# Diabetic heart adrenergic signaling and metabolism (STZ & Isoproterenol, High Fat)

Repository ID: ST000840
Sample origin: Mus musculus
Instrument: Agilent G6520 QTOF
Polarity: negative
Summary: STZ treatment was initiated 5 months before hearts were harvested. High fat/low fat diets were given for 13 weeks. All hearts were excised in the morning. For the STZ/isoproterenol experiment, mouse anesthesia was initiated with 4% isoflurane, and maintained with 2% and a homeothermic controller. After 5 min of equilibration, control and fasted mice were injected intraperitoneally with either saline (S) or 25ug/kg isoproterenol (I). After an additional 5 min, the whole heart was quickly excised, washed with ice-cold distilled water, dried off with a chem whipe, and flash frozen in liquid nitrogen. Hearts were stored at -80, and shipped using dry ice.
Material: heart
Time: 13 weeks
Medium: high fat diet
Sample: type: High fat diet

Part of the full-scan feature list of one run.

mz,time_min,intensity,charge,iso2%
156.907,12.47,1.1e3,-,-
167.070,12.47,9.8e2,-,-
487.264,12.48,1.3e3,-,-
280.222,12.48,1.3e3,-,-
112.889,12.48,1.1e3,-,-
270.834,12.48,1.1e3,-,-
219.019,12.50,2.6e3,-,-
203.046,12.50,1.5e3,-,-
306.757,12.50,9.4e2,-,-
280.224,12.50,8.3e2,-,-
181.018,12.52,4.4e3,-,-
243.063,12.52,1.4e3,-,-
487.261,12.52,1.2e3,-,-
529.272,12.52,1.0e3,-,-
765.501,12.52,9.8e2,-,-
345.072,12.52,8.2e2,-,-
114.918,12.53,1.6e3,-,-
442.671,12.53,8.8e2,-,-
359.977,12.55,1.2e3,-,-
442.118,12.55,1.2e3,-,-
846.512,12.55,9.7e2,-,-
166.008,12.57,3.4e3,-,-
325.013,12.57,9.0e2,-,-
323.999,12.58,1.2e3,-,-
937.973,12.58,1.2e3,-,-
179.044,12.58,8.5e2,-,-
114.973,12.62,1.6e3,-,-
195.040,12.63,2.5e3,-,-
221.016,12.63,1.3e3,-,-
503.254,12.63,1.0e3,-,-
307.052,12.65,2.0e3,-,-
489.252,12.67,9.2e2,-,-
790.515,12.68,1.5e3,-,-
432.718,12.68,1.4e3,-,-
252.051,12.68,1.3e3,-,-
304.761,12.68,1.1e3,-,-
165.031,12.68,1.0e3,-,-
222.874,12.70,1.8e3,-,-
442.118,12.70,1.3e3,-,-
821.537,12.70,1.0e3,1,-
